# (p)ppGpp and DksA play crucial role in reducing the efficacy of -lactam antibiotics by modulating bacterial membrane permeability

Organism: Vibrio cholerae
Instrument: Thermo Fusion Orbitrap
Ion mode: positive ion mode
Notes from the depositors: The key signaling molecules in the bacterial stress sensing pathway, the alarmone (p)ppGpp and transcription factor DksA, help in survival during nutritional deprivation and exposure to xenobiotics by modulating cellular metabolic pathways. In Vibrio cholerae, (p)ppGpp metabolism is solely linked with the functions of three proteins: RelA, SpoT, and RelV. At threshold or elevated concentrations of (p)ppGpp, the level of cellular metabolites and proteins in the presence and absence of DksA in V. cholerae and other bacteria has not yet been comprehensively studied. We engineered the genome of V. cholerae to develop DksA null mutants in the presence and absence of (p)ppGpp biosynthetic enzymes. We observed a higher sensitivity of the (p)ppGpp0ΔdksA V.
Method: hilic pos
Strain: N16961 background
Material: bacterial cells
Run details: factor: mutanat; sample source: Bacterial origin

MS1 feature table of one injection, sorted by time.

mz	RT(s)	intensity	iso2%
511.1943	13	5.3e3	-
351.3300	13	5.1e3	-
226.1591	13	4.9e3	-
491.2683	15	5.2e3	-
538.1626	17	5.5e3	-
153.1275	17	5.2e3	-
221.1384	20	4.5e3	-
306.2721	22	5.0e3	-
659.4402	22	4.6e3	-
555.5568	24	5.5e3	-
444.4049	24	5.1e3	-
957.1954	24	4.7e3	-
289.2374	26	4.9e3	-
282.2793	27	5.5e3	-
792.7903	27	4.8e3	-
756.9229	27	4.6e3	-
141.9129	27	4.6e3	-
532.5324	31	6.3e3	-
139.0696	31	4.9e3	-
338.3419	31	4.5e3	-
314.7989	33	5.3e3	-
101.0962	33	4.7e3	-
200.1839	35	5.6e3	-
415.2189	35	4.9e3	-
359.2065	35	4.7e3	-
270.8286	36	6.7e3	-
262.1802	36	5.8e3	-
136.1050	36	4.6e3	-
976.1280	38	5.7e3	-
520.2756	38	5.1e3	-
897.4379	38	4.8e3	-
479.6271	38	4.7e3	-
583.5106	38	4.6e3	-
760.2197	40	6.1e3	-
823.7056	40	5.8e3	-
276.2535	40	5.7e3	-
719.3959	40	5.6e3	-
768.3070	40	5.0e3	-
659.4399	42	4.9e3	-
511.1943	43	5.7e3	-
400.6418	43	5.4e3	-
770.3041	43	5.0e3	-
144.1383	43	4.6e3	-
371.2561	43	4.6e3	-
647.4606	45	5.6e3	-
524.3069	45	4.9e3	-
343.2248	47	5.7e3	-
107.0704	47	4.8e3	-
467.1680	47	4.7e3	-
482.4050	49	4.7e3	-
668.0744	50	6.5e4	-
663.4538	52	4.4e4	-
563.2087	52	4.2e4	-
491.2923	52	1.8e4	-
401.1524	54	5.1e4	-
672.3425	54	4.9e4	-
387.1368	54	4.5e4	-
357.2403	54	2.2e4	-
375.0794	54	1.8e4	-
508.3187	54	1.6e4	-
750.1886	56	4.6e4	-
481.2233	56	4.5e4	-
437.1971	56	3.9e4	-
509.2547	56	3.4e4	-
704.5229	56	3.1e4	-
708.5171	56	1.9e4	-
743.4836	58	6.5e4	-
762.5279	58	5.7e4	-
777.5389	58	5.0e4	-
732.5180	58	3.2e4	-
733.4426	59	4.1e4	-
741.4672	59	3.5e4	-
311.2581	59	3.1e4	-
687.4430	59	1.3e4	-
797.4133	61	5.3e4	-
823.4287	61	2.8e4	-
796.9876	61	2.8e4	-
795.3981	61	2.7e4	-
347.4270	63	2.1e4	-
796.5698	64	6.5e4	-
347.3154	64	5.1e4	-
353.1962	64	4.6e4	-
540.3631	64	4.2e4	-
810.0406	64	2.5e4	-
390.2394	64	2.4e4	-
392.8278	66	6.2e4	-
667.9499	66	5.3e4	-
429.2280	66	5.1e4	-
331.2844	66	5.0e4	-
374.3292	66	4.7e4	-
361.2360	66	4.4e4	-
348.3106	66	4.0e4	-
450.6159	66	3.6e4	-
127.0390	68	6.4e4	-
892.6562	68	5.2e4	-
263.1277	68	4.1e4	-
528.2951	68	3.5e4	-
460.3111	68	3.4e4	-
782.5113	68	2.9e4	-
118.0652	68	1.9e4	-
543.3979	70	6.3e4	-
351.2432	70	5.5e4	-
441.3303	70	4.4e4	-
463.3434	70	3.7e4	-
297.1333	70	3.6e4	-
298.2741	70	3.6e4	-
637.4679	70	3.5e4	-
601.4394	70	3.2e4	-
681.4944	70	3.0e4	-
471.3069	70	2.6e4	-
534.3074	70	2.5e4	-
256.2635	70	2.4e4	-
429.1910	72	5.6e4	-
443.2775	72	4.7e4	-
459.2495	72	4.0e4	-
456.7932	72	3.5e4	-
434.7806	72	3.3e4	-
533.2745	72	3.2e4	-
548.8760	72	2.9e4	-
703.5078	72	1.7e4	-
521.2275	73	6.6e4	-
612.4134	73	5.3e4	-
634.4240	73	3.5e4	-
629.4006	73	1.9e4	-
345.1310	75	5.2e4	-
464.2281	75	4.4e4	-
139.9147	75	3.6e4	-
336.2016	75	3.2e4	-
139.1118	75	1.8e4	-
123.0805	75	1.5e4	-
163.1329	75	1.1e4	-
157.1223	75	8.3e3	-
748.5127	77	4.5e4	-
332.2796	77	4.2e4	-
548.3743	77	3.8e4	-
719.4683	79	2.2e4	-
706.5023	80	6.5e4	-
346.2226	80	5.5e4	-
787.5273	80	4.2e4	-
746.4965	80	4.0e4	-
733.5205	80	3.4e4	-
601.3699	80	3.2e4	-
318.1915	80	2.5e4	-
334.2949	82	6.6e4	-
388.2543	82	6.5e4	-
277.2638	82	6.3e4	-
432.2802	82	6.2e4	-
457.4113	82	6.2e4	-
694.4223	82	6.1e4	-
424.2462	82	6.0e4	-
502.2907	82	5.9e4	-
716.4356	82	5.8e4	-
738.4481	82	5.8e4	-
520.3322	82	5.8e4	-
337.1048	82	5.7e4	-
564.3589	82	5.5e4	-
464.2177	82	5.4e4	-
272.2951	82	5.2e4	-
540.3300	82	4.8e4	-
474.2592	82	4.7e4	-
560.4278	82	4.7e4	-
652.4117	82	4.6e4	-
453.2099	82	4.5e4	-
525.3535	82	4.3e4	-
242.2842	82	4.3e4	-
696.4381	82	4.1e4	-
562.3435	82	3.9e4	-
497.2361	82	3.8e4	-
747.5362	82	3.5e4	-
393.2402	82	3.3e4	-
557.0119	82	3.0e4	-
431.2952	82	2.8e4	-
428.2773	82	2.5e4	-
620.0809	82	2.4e4	-
648.3806	82	2.2e4	-
514.2306	84	6.6e4	-
645.9371	84	5.7e4	-
362.7589	84	5.5e4	-
344.2277	84	5.3e4	-
528.1892	84	4.7e4	-
760.4608	84	4.1e4	-
300.2019	84	3.8e4	-
606.3697	84	3.6e4	-
638.8473	84	3.1e4	-
726.9003	84	2.9e4	-
274.3322	84	2.9e4	-
584.8581	84	2.3e4	-
365.1574	84	2.1e4	-
239.1489	86	2.8e4	-
165.0509	86	1.8e4	-
140.0020	88	5.8e4	-
181.0285	88	5.4e4	-
340.2595	88	5.1e4	-
566.4277	88	4.6e4	-
316.2233	88	2.5e4	-
724.5694	88	2.2e4	-
285.2286	88	1.7e4	-
158.0125	88	1.7e4	-
491.2995	88	1.4e4	-
604.3837	88	1.3e4	-
814.5774	88	8.6e3	-
401.2760	88	8.4e3	-
850.6486	88	7.6e3	-
227.1754	89	5.0e4	-
195.1227	89	4.0e4	-
233.0786	89	2.9e4	-
277.1048	89	2.5e4	-
174.1601	89	1.9e4	-
299.1983	89	1.6e4	-
265.1313	89	1.5e4	-
398.2416	89	1.1e4	-
620.4416	89	1.0e4	-
618.4445	89	9.5e3	-
146.0812	89	6.4e3	-
423.6657	89	6.3e3	-
94.9297	89	6.2e3	-
164.0931	91	4.9e4	-
830.5515	91	3.3e4	-
410.6233	91	2.7e4	-
394.6493	91	2.5e4	-
412.6206	91	2.2e4	-
186.8283	91	2.1e4	-
484.5559	91	2.0e4	-
486.5531	91	1.8e4	-
395.2929	91	1.7e4	-
138.0914	91	1.5e4	-
271.1307	91	1.5e4	-
218.9433	91	1.5e4	-
96.9219	91	1.3e4	-
287.7798	91	1.2e4	-
452.6080	91	9.4e3	-
645.4802	91	8.2e3	-
347.7358	91	7.9e3	-
176.8753	91	7.3e3	-
196.9524	91	7.0e3	-
354.2257	91	6.6e3	-
602.4704	91	6.5e3	-
616.4473	91	6.5e3	-
692.3770	91	6.4e3	-
170.8544	91	5.8e3	-
450.6107	91	4.8e3	-
98.9190	91	4.7e3	-
334.6934	93	3.1e4	-
234.9172	93	3.0e4	-
509.8858	93	3.0e4	-
313.2139	93	2.7e4	-
470.5791	93	2.3e4	-
472.3215	93	2.1e4	-
297.1326	93	1.8e4	-
809.6221	93	1.7e4	-
130.1591	93	1.6e4	-
122.9246	93	1.4e4	-
330.2388	93	1.4e4	-
789.4675	93	1.4e4	-
392.6518	93	1.3e4	-
588.9387	93	1.3e4	-
472.5764	93	1.2e4	-
164.9351	93	1.2e4	-
466.5845	93	1.2e4	-
151.0965	93	1.2e4	-
188.8252	93	1.2e4	-
769.5417	93	1.2e4	-
546.5091	93	9.2e3	-
694.3742	93	8.6e3	-
341.2629	93	8.4e3	-
119.0856	93	8.1e3	-
236.9154	93	7.4e3	-
540.5171	93	7.4e3	-
528.8635	93	7.1e3	-
566.9294	93	7.0e3	-
739.5308	93	6.8e3	-
292.2200	93	6.7e3	-
910.3812	93	5.8e3	-
571.5307	93	5.6e3	-
276.2534	93	5.3e3	-
950.2425	93	5.3e3	-
109.0761	93	5.2e3	-
255.2432	93	4.9e3	-
338.6880	95	3.3e4	-
123.0554	95	2.8e4	-
396.6466	95	2.1e4	-
189.0524	95	1.9e4	-
264.7554	95	1.9e4	-
231.0993	95	1.7e4	-
408.6261	95	1.6e4	-
202.2165	95	1.5e4	-
449.3487	95	1.4e4	-
340.6856	95	1.1e4	-
482.5584	95	1.0e4	-
906.3865	95	9.1e3	-
134.0812	95	9.1e3	-
120.9663	95	8.9e3	-
528.5378	95	8.2e3	-
248.7813	95	7.7e3	-
878.5048	95	7.6e3	-
495.6010	95	7.6e3	-
548.5065	95	7.0e3	-
430.2437	95	6.9e3	-
345.7384	95	6.9e3	-
421.6684	95	6.9e3	-
511.5749	95	6.8e3	-
334.3033	95	6.0e3	-
435.6451	95	5.9e3	-
764.5433	95	5.9e3	-
948.2454	95	5.8e3	-
422.3209	95	5.6e3	-
304.7428	95	5.3e3	-
192.1747	95	5.2e3	-
497.5982	95	5.1e3	-
262.7580	96	4.6e4	-
468.5818	96	2.3e4	-
138.9384	96	2.0e4	-
318.7196	96	2.0e4	-
414.6179	96	1.6e4	-
544.5116	96	1.5e4	-
867.3716	96	1.2e4	-
542.5142	96	1.1e4	-
213.8473	96	1.1e4	-
289.1412	96	1.1e4	-
558.4884	96	1.1e4	-
363.7096	96	1.0e4	-
490.2646	96	1.0e4	-
562.4831	96	1.0e4	-
69.0449	96	9.7e3	-
437.6424	96	8.9e3	-
454.6051	96	8.6e3	-
391.2844	96	8.1e3	-
251.9494	96	7.3e3	-
220.9016	96	6.8e3	-
526.5406	96	6.7e3	-
634.4186	96	6.6e3	-
202.1802	96	6.1e3	-
868.5225	96	5.7e3	-
883.4598	96	5.3e3	-
336.6906	98	4.6e4	-
260.7609	98	4.1e4	-
484.2542	98	3.3e4	-
114.8940	98	3.3e4	-
320.7168	98	2.6e4	-
246.7840	98	2.2e4	-
680.4813	98	2.1e4	-
244.7869	98	2.0e4	-
139.9147	98	1.9e4	-
322.7140	98	1.9e4	-
560.4856	98	1.4e4	-
488.5505	98	1.3e4	-
446.2385	98	1.3e4	-
297.0584	98	1.2e4	-
864.5282	98	1.2e4	-
289.7771	98	1.2e4	-
721.5063	98	1.1e4	-
903.4285	98	9.3e3	-
439.6398	98	7.9e3	-
456.1690	98	7.2e3	-
79.9899	98	6.7e3	-
505.1835	98	6.6e3	-
818.3592	98	6.4e3	-
402.2124	98	6.3e3	-
380.6727	98	6.0e3	-
271.8060	98	5.7e3	-
117.1023	98	5.5e3	-
104.0707	98	5.3e3	-
945.2875	98	4.8e3	-
116.8910	100	1.5e4	-
859.5726	100	1.5e4	-
81.0172	100	1.3e4	-
861.5697	100	1.2e4	-
822.6695	100	1.2e4	-
882.4989	100	1.0e4	-
857.5753	100	1.0e4	-
887.4544	100	1.0e4	-
866.5254	100	9.4e3	-
845.5958	100	8.9e3	-
885.4574	100	8.7e3	-
297.2401	100	8.3e3	-
880.5023	100	8.3e3	-
437.1936	100	7.9e3	-
359.9836	100	7.4e3	-
908.3838	100	6.3e3	-
205.0860	100	6.2e3	-
534.2911	100	5.9e3	-
899.4344	100	5.5e3	-
159.1129	100	4.9e3	-
796.7845	102	5.6e4	-
798.7817	102	4.7e4	-
794.7874	102	3.9e4	-
819.7109	102	3.3e4	-
817.7137	102	3.2e4	-
815.7169	102	2.9e4	-
800.7788	102	2.8e4	-
838.6430	102	2.2e4	-
792.7902	102	2.0e4	-
122.0813	102	2.0e4	-
801.7403	102	2.0e4	-
821.7079	102	1.9e4	-
840.6401	102	1.8e4	-
836.6456	102	1.8e4	-
803.7371	102	1.6e4	-
371.3157	102	1.5e4	-
332.3432	102	1.5e4	-
